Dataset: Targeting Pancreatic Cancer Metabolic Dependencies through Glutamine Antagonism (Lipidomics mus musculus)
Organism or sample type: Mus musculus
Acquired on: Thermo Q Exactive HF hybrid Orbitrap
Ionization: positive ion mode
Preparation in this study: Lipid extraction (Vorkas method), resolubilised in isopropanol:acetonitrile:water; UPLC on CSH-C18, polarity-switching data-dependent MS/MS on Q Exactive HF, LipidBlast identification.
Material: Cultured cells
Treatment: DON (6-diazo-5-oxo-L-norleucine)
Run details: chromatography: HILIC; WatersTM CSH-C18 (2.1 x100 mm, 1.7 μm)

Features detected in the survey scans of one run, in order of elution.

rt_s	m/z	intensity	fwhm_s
1179	447.307	4.5e4	5
1179	411.286	4.5e4	7
1179	414.333	4.5e4	5
1179	448.291	4.4e4	11
1179	425.301	4.4e4	5
1179	386.254	4.4e4	8
1179	381.296	4.3e4	5
1179	361.233	4.3e4	5
1179	412.317	4.3e4	7
1179	430.328	4.3e4	7
1179	413.265	4.3e4	5
1179	422.311	4.3e4	5
1179	387.322	4.3e4	5
1179	370.307	4.3e4	5
1179	405.332	4.2e4	5
1179	394.280	4.2e4	7
1179	370.234	4.2e4	5
1179	375.322	4.2e4	5
1179	460.338	4.2e4	5
1179	421.327	4.2e4	7
1179	461.322	4.1e4	5
1179	352.248	4.1e4	11
1179	398.265	4.1e4	7
1179	444.343	4.1e4	5
1179	358.234	4.1e4	5
1179	366.275	4.1e4	5
1179	381.275	4.1e4	7
1179	408.296	4.1e4	5
1179	430.292	4.1e4	5
1179	355.223	4.0e4	7
1179	354.264	4.0e4	5
1179	384.275	4.0e4	7
1179	350.290	4.0e4	4
1179	426.296	4.0e4	7
1179	364.306	4.0e4	7
1179	456.307	3.9e4	5
1179	404.265	3.9e4	5
1179	427.281	3.9e4	5
1179	456.343	3.9e4	5
1179	366.249	3.9e4	9
1179	358.223	3.9e4	7
1179	394.316	3.9e4	5
1179	442.291	3.9e4	5
1179	418.291	3.9e4	5
1179	380.264	3.8e4	8
1179	378.296	3.8e4	4
1179	395.291	3.8e4	7
1179	351.249	3.8e4	5
1179	368.244	3.8e4	7
1179	470.359	3.8e4	4
1179	418.328	3.7e4	5
1179	365.244	3.7e4	7
1179	432.307	3.7e4	5
1179	471.343	3.7e4	5
1179	433.291	3.7e4	5
1179	440.312	3.7e4	5
1179	416.276	3.7e4	5
1179	475.338	3.6e4	5
1179	358.295	3.6e4	5
1179	384.249	3.6e4	7
1179	472.338	3.6e4	4
1179	373.233	3.6e4	7
1179	459.307	3.6e4	5
1179	484.338	3.6e4	7
1179	418.317	3.5e4	5
1179	441.332	3.5e4	7
1179	400.306	3.5e4	5
1179	418.280	3.5e4	7
1179	446.312	3.5e4	5
1179	396.296	3.5e4	5
1179	463.338	3.5e4	5
1179	399.249	3.5e4	5
1179	368.264	3.5e4	4
1179	444.307	3.5e4	7
1179	410.302	3.5e4	7
1179	469.328	3.5e4	7
1179	382.306	3.4e4	7
1179	398.290	3.4e4	7
1179	382.259	3.4e4	5
1179	443.348	3.4e4	4
1179	394.270	3.4e4	5
1179	486.354	3.4e4	7
1179	359.218	3.4e4	5
1179	468.344	3.4e4	4
1179	421.291	3.4e4	5
1179	378.249	3.3e4	7
1179	395.312	3.3e4	5
1179	470.323	3.3e4	5
1179	380.255	3.3e4	7
1179	454.328	3.3e4	7
1179	353.280	3.3e4	7
1179	355.296	3.2e4	7
1179	399.297	3.2e4	5
1179	487.338	3.2e4	5
1179	371.265	3.1e4	7
1179	414.260	3.1e4	5
1179	455.312	3.1e4	7
1179	407.275	3.1e4	4
1179	406.328	3.1e4	4
1179	385.281	3.1e4	5
1179	424.317	3.1e4	8
1179	385.233	3.1e4	9
1179	488.333	3.1e4	5
1179	351.264	3.1e4	7
1179	460.327	3.0e4	5
1179	450.306	3.0e4	8
1179	450.343	3.0e4	7
1179	436.291	3.0e4	5
1179	424.281	3.0e4	7
1179	381.238	3.0e4	7
1179	396.249	3.0e4	7
1179	426.333	3.0e4	4
1179	398.254	3.0e4	5
1179	351.228	3.0e4	5
1179	390.249	3.0e4	7
1179	396.275	2.9e4	5
1179	430.317	2.9e4	5
1179	366.239	2.9e4	5
1179	446.323	2.9e4	5
1179	476.322	2.9e4	4
1179	428.276	2.9e4	5
1179	462.343	2.9e4	5
1179	432.296	2.9e4	9
1179	352.233	2.9e4	5
1179	355.271	2.9e4	7
1179	477.354	2.8e4	5
1179	354.228	2.8e4	8
1179	471.307	2.8e4	5
1179	431.276	2.8e4	5
1179	402.260	2.8e4	7
1179	435.307	2.8e4	5
1179	439.317	2.8e4	4
1179	382.280	2.7e4	5
1179	369.286	2.7e4	8
1179	443.276	2.7e4	7
1179	376.317	2.7e4	4
1179	367.271	2.7e4	7
1179	352.223	2.6e4	5
1179	367.223	2.6e4	5
1179	410.311	2.6e4	5
1179	442.317	2.6e4	8
1179	356.218	2.5e4	8
1179	464.322	2.5e4	5
1179	460.302	2.5e4	5
1179	370.296	2.5e4	7
1179	376.233	2.4e4	9
1179	364.233	2.4e4	5
1179	462.354	2.4e4	5
1179	428.301	2.4e4	7
1179	410.265	2.4e4	7
1179	379.259	2.4e4	8
1179	461.286	2.4e4	7
1179	353.265	2.4e4	9
1179	430.281	2.4e4	7
1179	383.265	2.4e4	7
1179	425.265	2.4e4	5
1179	408.286	2.3e4	7
1179	466.328	2.3e4	5
1179	370.223	2.2e4	8
1179	401.313	2.2e4	7
1179	480.354	2.1e4	11
1179	364.260	2.0e4	8
1179	424.327	2.0e4	5
1179	403.244	2.0e4	9
1179	355.234	1.9e4	7
1179	458.348	1.9e4	13
1179	371.218	1.9e4	11
1181	406.280	8.7e4	16
1181	1202.336	6.2e4	8
1181	918.886	5.1e4	11
1181	352.260	4.5e4	7
1181	368.291	4.5e4	7
1181	404.276	3.2e4	7
1181	402.322	3.2e4	7
1181	397.281	3.0e4	7
1181	438.297	2.9e4	8
1181	485.322	2.9e4	5
1181	448.364	2.6e4	15
1181	931.880	2.6e4	13
1181	353.255	2.6e4	7
1181	443.323	2.5e4	8
1181	366.264	2.3e4	7
1181	353.207	2.3e4	11
1181	402.249	1.7e4	7
1182	890.854	1.0e5	11
1182	864.838	7.0e4	11
1182	369.352	4.9e4	12
1182	916.870	2.7e4	11
1182	696.666	2.3e4	11
1182	905.866	2.0e4	13
1182	724.697	2.0e4	9
1182	550.875	2.0e4	13
1183	527.859	8.2e4	16
1183	569.905	4.3e4	15
1183	1165.826	1.3e4	13
1185	583.921	1.2e5	16
1185	564.890	8.3e4	13
1185	523.900	6.1e4	20
1185	569.880	3.3e4	13
1185	734.098	2.9e4	13
1185	525.864	1.9e4	20
1185	605.903	1.6e4	8
1185	562.894	1.6e4	13
1185	522.871	1.4e4	13
1186	583.896	7.3e4	12
1186	524.866	6.6e4	20
1186	535.936	4.0e4	13
1186	762.129	1.8e4	16
1187	581.901	1.6e4	7
1189	595.916	1.9e4	8
1190	626.956	2.9e4	11
1190	568.903	1.5e4	11
1192	641.974	1.7e4	12
